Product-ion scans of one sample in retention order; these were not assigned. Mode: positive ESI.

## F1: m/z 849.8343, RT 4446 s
233.1735:72 367.3712:37 397.2368:31 409.4248:103 411.3514:60 423.2797:56 449.3403:53 481.4421:30 488.5860:36 509.1711:40 515.7701:38 522.3625:35 547.3438:31 549.3318:42 552.5770:63 575.5504:62 576.3400:36 604.6974:32 662.3793:35 667.3583:48 686.6337:38 789.6915:54 791.7677:31 805.3630:81 811.0385:43 812.0138:43 817.4980:41 821.9353:42 822.9401:57 824.4879:57 831.7886:271 832.7848:269 833.9778:82 840.3066:61 843.9042:32 849.8394:999

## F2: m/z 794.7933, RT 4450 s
264.2816:364 364.0773:68 508.4856:65 523.4385:41 542.7795:67 612.8375:52 613.5093:41 614.6674:999 616.7185:202 622.6913:131 627.4286:85 632.8722:439 644.3363:117 644.9540:35 652.6415:143 653.6005:561 654.5538:57 732.5471:94 734.8055:125 736.9031:36 746.6832:69 757.6393:42 758.9585:70 767.2601:39 776.4819:72 777.7872:40 792.0475:143

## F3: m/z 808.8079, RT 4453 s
184.0338:999 264.3091:157 311.3662:477 367.4244:347 381.4145:49 382.4626:49 395.2872:311 451.4661:360 493.6676:34 507.6556:713 521.7505:99 529.3984:93 535.6537:569 556.5284:179 563.6407:129 625.4915:53 628.7335:440 630.6100:56 634.2756:112 646.9266:241 654.5044:88 702.4349:55 704.5979:68 705.5485:75 740.6738:44 749.5884:856 750.4994:133 763.7788:86 785.2098:130 790.5425:162 791.8806:116

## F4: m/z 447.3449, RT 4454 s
85.0810:103 99.0787:99 141.0749:582 148.9470:53 289.0653:999 307.1086:255 429.3650:69

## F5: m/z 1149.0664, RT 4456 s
423.3603:282 453.4740:255 473.1015:281 507.5215:227 559.0604:118 734.8446:135 824.5652:68 858.5851:218 916.9532:233 953.6455:74 1003.8909:228 1039.0808:98 1052.1675:270 1056.7378:195 1073.5588:124 1086.0916:141 1091.2455:67 1095.1671:159 1101.5829:80 1102.9697:318 1104.1060:226 1106.3882:283 1106.9927:131 1114.1746:61 1119.0953:196 1121.4238:162 1128.6891:190 1130.1542:789 1131.0498:999 1132.1993:415

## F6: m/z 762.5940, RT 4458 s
183.9989:999 185.0100:65 186.0362:37 621.5941:31 745.0734:87 745.8547:254

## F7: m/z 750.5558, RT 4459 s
241.2242:57 285.1624:41 292.3325:32 334.0560:36 351.2599:33 361.2223:259 364.2766:461 365.2574:301 366.2210:107 385.2335:66 386.3777:123 387.3100:165 390.2354:999 392.4560:35 403.1498:41 503.5941:39 535.4733:39 564.6097:39 609.5988:943 613.9744:88 621.4892:40 627.7490:64 631.1624:56 652.7906:93 672.7451:48 673.5211:75 690.5365:79 692.0007:41 692.6646:71 705.7415:50 714.5833:32 715.6571:39 726.0027:55 732.5842:557 733.4363:55 741.5519:119

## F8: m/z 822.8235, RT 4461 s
300.2817:32 325.3349:36 353.3447:466 354.3775:258 355.3499:46 367.3960:132 368.3799:83 381.4370:301 382.3635:474 395.4156:290 396.4494:125 409.4874:474 410.4447:389 424.4922:302 437.4286:301 438.5217:330 451.5460:459 465.5067:365 466.5522:401 475.4522:33 479.5629:544 480.5034:999 481.3175:34 494.5045:458 507.5753:437 508.5547:761 521.5806:95 522.6528:71 529.8633:37 535.6780:67 536.7123:145 682.9611:59 788.7130:35 805.0708:87 806.1707:167 806.9288:39

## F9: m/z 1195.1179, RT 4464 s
273.1241:42 287.1741:92 323.3166:78 365.2467:49 405.0448:157 409.3267:156 534.3160:69 629.6713:310 681.6354:100 687.6427:176 729.3002:244 785.4841:239 830.2860:117 849.8835:268 851.7900:81 898.2375:142 921.8280:195 1022.9525:233 1090.9904:215 1092.3091:251 1109.9913:113 1120.3306:252 1121.2332:134 1134.8610:271 1139.0870:67 1143.0063:169 1154.6332:168 1177.4364:999 1178.1744:629

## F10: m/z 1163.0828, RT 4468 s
289.1401:689 315.2488:244 367.3428:352 451.3063:245 479.4379:919 535.4715:273 553.6799:500 630.4447:296 693.4130:620 777.8850:217 795.4232:248 806.2209:356 819.9978:608 847.7601:220 908.5006:130 913.8585:247 918.0084:378 963.1382:376 979.9065:259 1102.4343:903 1103.3409:142 1107.1044:890 1115.0299:169 1121.2916:321 1122.3502:765 1126.6232:489 1127.3175:528 1130.8909:567 1135.1305:123 1144.1884:171 1145.2747:999 1146.1898:637

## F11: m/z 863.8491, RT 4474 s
208.0148:95 288.2522:170 307.1492:134 312.3724:134 440.6615:214 453.3062:82 477.3343:257 478.4315:89 530.5850:112 565.4512:97 577.6202:182 578.6552:125 581.6134:158 655.8884:169 656.7629:128 691.5194:179 697.6888:133 706.4248:119 765.5244:155 778.8405:132 785.9437:167 801.9404:184 803.8412:154 804.7310:102 805.9550:145 806.6946:93 808.7726:106 817.6929:123 820.0277:137 821.6182:121 827.3645:130 835.8931:87 837.0614:208 845.8353:999 846.8074:273 861.7900:161

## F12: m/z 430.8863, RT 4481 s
208.9039:118 210.9091:58 318.9032:527 320.8906:999

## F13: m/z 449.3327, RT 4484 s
141.1075:129 142.1375:227 175.1782:56 289.1216:114 290.2236:469 291.2638:440 295.3227:45 305.2874:101 307.3185:59 309.2979:153 313.1771:61 317.2990:52 318.2922:57 319.2263:60 320.1213:57 331.3170:56 333.2594:132 339.3481:47 347.1054:58 355.1984:57 357.2693:71 361.1729:167 371.2595:70 385.3612:48 386.4460:113 389.2011:229 391.1870:65 393.2396:86 403.3564:45 404.2459:49 407.4517:77 413.5035:148 414.2768:83 431.3145:999 432.4223:275 433.1722:80

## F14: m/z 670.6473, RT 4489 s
221.0436:75 278.3285:86 287.1542:107 295.2237:187 296.3335:291 298.1678:71 311.3244:71 334.4064:244 339.9915:307 342.3644:174 414.3272:651 414.9548:124 429.1264:163 436.4257:107 439.4333:136 456.2639:93 482.3876:145 483.4496:100 495.4359:102 535.6460:118 550.2546:156 568.2833:98 585.2119:276 610.3970:200 611.5418:126 612.5916:245 624.6182:158 625.5507:126 628.6193:107 634.3922:138 635.4613:106 637.1122:73 652.0037:529 652.6967:999 653.4471:693 661.5347:140

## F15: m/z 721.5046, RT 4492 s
183.9573:142 215.1094:44 311.2405:78 352.2117:52 429.2812:97 455.1823:55 465.3464:52 477.4862:56 521.3704:57 553.1197:55 563.3538:93 578.5078:96 579.4094:58 580.6378:393 581.5892:55 591.3718:117 595.2618:91 598.2694:57 606.6747:171 617.4487:45 618.6704:46 619.6355:57 634.6920:80 659.7096:56 661.6046:169 666.1102:56 675.6522:104 677.4192:57 678.9200:63 680.7621:48 683.5332:46 685.6697:58 696.9387:53 702.7501:347 703.7220:999 704.8109:731

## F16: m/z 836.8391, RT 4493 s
112.0541:40 184.0728:999 185.0763:103 227.1298:42 232.9499:43 255.0913:40 275.9807:53 321.0637:50 369.4218:50 372.7856:49 547.5152:64 587.6387:42 640.4021:49 677.0190:53

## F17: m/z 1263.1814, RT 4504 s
353.1394:392 471.3931:221 609.4088:195 803.9988:82 833.7648:153 1008.8073:178 1063.3656:116 1149.1589:104 1164.0479:187 1188.3031:470 1189.3700:244 1203.3892:345 1216.4429:214 1218.1504:343 1219.7159:446 1221.6489:453 1227.2799:224 1230.5043:115 1234.2932:132 1244.2478:236 1245.3098:917 1246.2710:999

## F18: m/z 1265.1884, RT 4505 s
313.3234:55 325.2783:99 340.3080:48 369.1646:56 416.4221:91 450.5379:92 551.6012:57 574.8240:70 614.9589:59 683.0243:51 693.7732:80 694.7661:52 721.9279:49 741.7844:72 752.8806:69 887.1172:92 893.8751:52 957.3030:135 988.4448:82 1024.2122:76 1042.0562:53 1070.0621:63 1091.0526:57 1097.3593:92 1112.3628:90 1122.1399:61 1192.1721:58 1194.2881:59 1206.4773:56 1209.2235:67 1214.0647:137 1218.3508:55 1228.4126:51 1246.4009:175 1247.6493:262 1248.3619:999

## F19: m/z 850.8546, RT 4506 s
257.0952:93 353.3365:628 354.3434:398 381.3560:240 396.3999:105 409.4772:169 410.3955:171 423.5123:123 424.5200:184 438.4565:212 465.5399:175 466.5420:451 480.5428:812 494.5630:731 507.5030:999 521.5580:168 522.5840:390 535.6738:469 536.6250:963 550.6924:187 551.4326:112 552.5105:291 563.6866:164 564.6266:284 577.5513:131 578.6198:295 586.3757:102 652.6177:153 654.8367:129 710.7013:102 767.3835:140 793.6812:114 823.7291:142 826.9753:198 833.6971:386 834.4304:313

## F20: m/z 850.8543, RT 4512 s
317.2020:8 323.0254:12 325.3456:17 353.3780:29 414.3691:15 465.7760:45 483.3226:11 493.4282:12 507.6076:158 521.7969:30 535.7256:136 538.5610:13 549.7087:58 551.6116:52 563.9333:41 567.7170:22 569.3066:28 577.6736:136 605.7333:18 659.8883:10 660.8177:16 667.6217:10 679.6550:17 680.2959:21 688.8038:21 738.6313:22 747.6628:12 756.1206:24 790.4108:25 792.6410:87 807.7139:43 815.5642:8 821.5811:8 832.9095:37 833.7369:33 850.8436:999

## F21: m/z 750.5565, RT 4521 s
183.9638:52 267.1982:32 361.2358:210 364.3192:351 365.2388:263 366.2984:123 369.2928:59 371.2601:33 385.3004:62 386.3317:70 387.3031:161 390.2661:999 391.0338:32 411.2047:36 520.0543:31 607.7134:32 609.5360:490 652.6703:102 689.5262:31 691.7654:31 692.7566:71 705.4756:99 707.3937:82 715.7238:44 732.5139:423 733.6138:298 740.9735:46

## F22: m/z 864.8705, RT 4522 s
367.3181:548 368.3519:159 387.2711:65 395.4616:383 396.4701:260 402.1787:84 423.4568:537 424.6717:204 451.4760:249 452.4117:125 480.5503:496 493.4714:85 495.6503:88 504.2702:66 507.5950:534 508.6063:999 522.5508:295 535.6318:390 536.5768:318 550.4979:67 556.0127:85 564.4729:121 683.4753:225 730.7069:93 739.0250:104 756.3175:147 767.8811:68 778.6638:61 783.6111:110 806.2239:101 807.3860:307 822.4641:94 836.1149:92 847.3314:135 847.9448:258 848.8584:244

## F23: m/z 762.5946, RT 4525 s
184.0022:999 185.0251:76 186.0663:34 378.3629:33 577.6621:51 621.6210:48 663.5878:38 744.6362:89 745.8790:310 762.5880:41

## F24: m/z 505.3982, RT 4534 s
137.0414:43 189.2294:95 221.1778:63 239.1087:50 254.9759:71 285.1025:69 302.2642:55 303.2902:40 331.1837:42 339.2181:76 340.0343:58 345.4135:56 360.3021:40 361.4221:41 371.2634:55 375.1422:51 386.3229:54 412.2675:88 417.4414:59 428.2749:95 429.3622:82 431.3166:221 432.0125:42 435.3923:85 441.2844:43 445.1257:188 446.2375:97 447.6628:58 463.3067:80 470.2182:52 471.4058:39 478.2655:163 487.4608:999 488.3436:293 489.2415:163 497.1734:142

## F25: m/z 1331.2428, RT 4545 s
285.2384:37 407.8173:37 427.3683:37 533.0350:30 545.5186:31 546.5372:52 550.4384:31 750.3862:33 886.9691:41 918.9967:47 953.9889:32 1055.0354:52 1067.0200:36 1097.0671:40 1159.1520:44 1191.1320:44 1272.5552:47 1315.2146:999

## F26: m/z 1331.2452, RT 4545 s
395.4144:466 449.3765:291 463.5297:565 521.6173:126 585.5929:259 603.5630:293 613.8647:279 747.7029:158 750.0546:185 760.0320:170 818.2147:422 830.1246:428 889.0193:302 902.0245:160 985.9817:422 1067.3821:339 1068.1182:323 1176.1553:368 1200.9016:422 1230.2839:328 1270.3759:999 1271.0703:325 1287.8065:277 1294.6853:592 1312.6187:376 1313.4440:467 1314.3634:270 1315.4757:841

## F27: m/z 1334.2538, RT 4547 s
285.2923:58 311.2541:57 314.2764:54 340.6801:58 343.3418:45 424.7242:53 431.2367:60 437.0297:95 464.4317:48 494.5447:69 510.6740:44 532.7856:70 545.4073:48 605.8251:56 639.6252:65 683.6237:66 686.9636:44 715.7246:82 737.7762:47 793.9410:99 794.9799:51 819.9606:102 820.8666:44 1013.3202:50 1106.1725:194 1139.0791:53 1190.3944:43 1203.1176:72 1233.0713:65 1274.2058:199 1287.4849:83 1292.8450:59 1299.3378:53 1300.4954:48 1316.2938:411 1317.1744:999

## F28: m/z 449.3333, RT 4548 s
85.0811:42 109.0231:52 113.1241:53 123.0987:86 125.0025:39 141.1428:248 142.0952:223 143.1225:38 147.0042:40 249.2351:38 250.0159:47 287.7644:50 288.9201:63 290.1706:298 291.1594:447 295.2551:42 307.2814:137 308.2420:157 309.2131:53 319.2415:87 321.3632:40 329.3112:40 339.1682:53 347.1172:63 359.4111:59 360.0247:43 364.9617:34 372.2982:34 384.9383:124 389.3099:108 403.9171:36 407.2369:40 413.3615:71 431.4189:999 432.3818:171 433.2201:53

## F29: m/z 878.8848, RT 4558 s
389.0313:144 466.4296:153 493.4129:251 507.3182:154 509.5205:173 535.4432:152 551.6166:132 556.3680:136 564.4189:253 577.6073:191 579.4262:853 590.7606:139 592.8053:171 605.5046:463 634.6135:208 636.7719:140 648.6785:157 679.4279:774 685.7119:168 689.7554:131 720.8116:237 737.5658:279 741.3710:161 748.6819:143 756.9780:268 810.6913:175 816.7709:150 819.5575:209 820.7610:255 833.9250:137 840.0496:184 860.8163:705 861.7891:999 863.2191:153 865.0151:136 870.8351:179

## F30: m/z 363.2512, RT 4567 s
99.1349:270 148.9574:256 195.1323:44 247.0569:999 257.2628:31 265.1013:207 291.1480:32 303.2974:38 305.0884:52 307.1882:47 319.1872:38 327.2512:56 345.2290:336 346.1394:138

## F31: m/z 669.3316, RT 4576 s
181.1837:71 195.0890:62 235.2042:71 283.3393:333 284.2976:49 291.2197:73 295.2664:999 311.3671:274 340.0189:194 351.2568:43 355.3597:51 413.3389:105 423.5029:60 451.3528:63 473.2364:56 479.4040:83 482.3400:59 483.3198:64 539.2291:103 567.0241:54 569.5883:48 571.5806:89 575.4683:56 583.8206:43 595.5261:43 609.5490:141 611.4866:114 624.5490:67 625.6857:57 634.6183:74 635.7773:135 650.7769:361 651.7082:655 652.3273:871 659.2125:84 660.3079:100

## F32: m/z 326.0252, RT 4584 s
223.9776:45 224.9782:305 233.0359:32 266.0049:428 266.9889:999

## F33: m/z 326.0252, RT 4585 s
123.0760:78 168.0699:56 177.1078:34 179.0948:37 182.0426:44 183.2083:59 193.1808:42 209.1812:81 213.1914:31 233.2346:49 234.0009:35 259.1957:32 261.2979:39 265.3124:165 266.0539:999 267.0686:540 282.2812:44 283.1128:31 284.3412:52 290.2345:91 291.2092:80 307.2495:85 308.2112:496 309.1878:156

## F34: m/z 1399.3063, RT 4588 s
329.3258:109 383.4546:57 408.3351:56 435.3203:48 463.2522:50 496.5691:48 523.4114:71 545.5876:49 549.4343:149 599.4330:51 641.7296:66 645.5771:75 655.4435:99 781.8610:47 817.7853:69 819.0110:105 834.7006:85 850.9446:52 918.9558:52 961.1401:63 1023.2671:92 1082.1987:127 1148.1051:121 1158.9512:49 1163.1056:89 1173.0496:78 1287.2692:71 1300.1411:69 1301.1879:56 1340.3225:50 1341.5682:49 1342.3315:61 1348.5933:80 1382.3601:117 1383.3433:999 1384.6334:67

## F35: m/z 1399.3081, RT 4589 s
339.4080:732 393.3602:642 423.2610:128 488.4012:306 489.6635:422 496.4617:546 713.7228:452 809.8611:999 851.4337:382 857.4735:250 888.0316:865 1079.1150:960 1079.8813:506 1152.5370:789 1163.9912:708 1182.9376:365 1333.0997:179 1339.0721:854 1340.5991:430 1341.5741:737 1342.4419:778 1353.5410:375 1354.3829:203 1357.6519:310 1358.5641:185 1359.3529:660 1385.1978:567

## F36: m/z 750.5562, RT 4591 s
184.0791:52 361.3703:190 364.2155:369 365.2977:347 366.3577:100 385.3083:90 386.3623:119 387.3116:181 390.3154:999 392.3879:45 431.2954:30 510.4866:32 566.8275:34 583.4692:39 609.6114:653 617.7892:35 652.8037:54 688.6898:33 690.5677:34 697.6311:35 705.2623:44 707.8062:116 708.6053:30 715.6602:82 732.6771:511 733.7040:132 736.0518:32

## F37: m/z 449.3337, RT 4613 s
141.1520:198 142.1247:195 150.0309:34 155.0834:50 163.1785:44 181.0683:51 207.1075:49 210.1700:32 244.2881:36 251.2417:53 259.0309:48 271.1911:60 289.2212:91 290.1687:287 291.1881:301 307.2765:32 308.2488:44 309.1392:104 345.9855:68 349.4194:48 352.1345:32 361.3104:69 364.4469:58 365.3036:33 389.2367:281 390.3630:34 391.1814:80 393.2400:94 403.4666:60 405.2571:108 413.4797:101 417.3444:36 419.0300:53 431.4915:999 432.3673:210 440.4505:92

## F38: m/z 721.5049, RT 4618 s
170.9348:76 184.0546:359 263.1869:86 283.2884:74 383.0166:77 417.2461:76 420.9610:86 475.3327:97 491.3064:77 493.2932:92 495.3884:89 534.7725:158 539.4413:90 578.7155:139 579.4283:76 580.5995:999 592.9276:73 595.3137:118 601.3680:70 606.6757:472 610.6241:135 619.6150:90 623.8041:257 626.5488:96 635.5431:112 640.5496:88 660.9132:211 661.6342:426 663.9561:160 675.7097:183 685.5286:258 693.1508:98 702.7250:260 703.6311:798 704.5375:526 705.3218:134

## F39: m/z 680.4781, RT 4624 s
290.0124:41 312.1777:39 353.2447:37 361.3698:38 362.3169:33 425.3285:36 429.4327:32 436.3391:31 451.2298:55 456.8276:40 505.4549:65 552.2654:32 568.4792:38 569.4819:55 592.4495:34 595.1371:89 603.5094:46 606.5188:36 608.5359:143 609.6137:39 620.4262:68 621.2932:61 623.4590:199 624.5036:682 635.6278:37 636.2659:30 639.5941:100 644.5770:100 645.4296:93 650.6736:47 652.9836:48 657.1984:61 662.5138:999 663.4940:533 666.0223:34 671.2015:37

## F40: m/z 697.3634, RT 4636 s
305.2428:82 311.2766:405 312.3571:110 323.2290:734 339.9920:305 351.2609:33 400.4485:32 441.2158:40 449.4094:30 493.5677:55 494.5021:34 507.5086:35 510.5495:39 525.0170:44 551.5547:34 561.4517:31 562.4053:53 565.6671:31 566.4100:41 573.4667:109 574.5837:36 577.4790:108 599.5965:999 609.4037:85 612.6086:36 637.4286:102 640.0577:44 661.3401:39 678.7649:174 679.7722:392 680.4075:519

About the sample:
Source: Mus musculus
Mass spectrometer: LTQ Orbitrap Velos
Material: brain cortex
Method: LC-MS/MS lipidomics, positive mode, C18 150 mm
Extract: MPLEx chloroform/methanol, lipid phase
Treatment: West Nile virus E218A mutant
Strain: C57BL/6J
Time: 4 days
Dataset: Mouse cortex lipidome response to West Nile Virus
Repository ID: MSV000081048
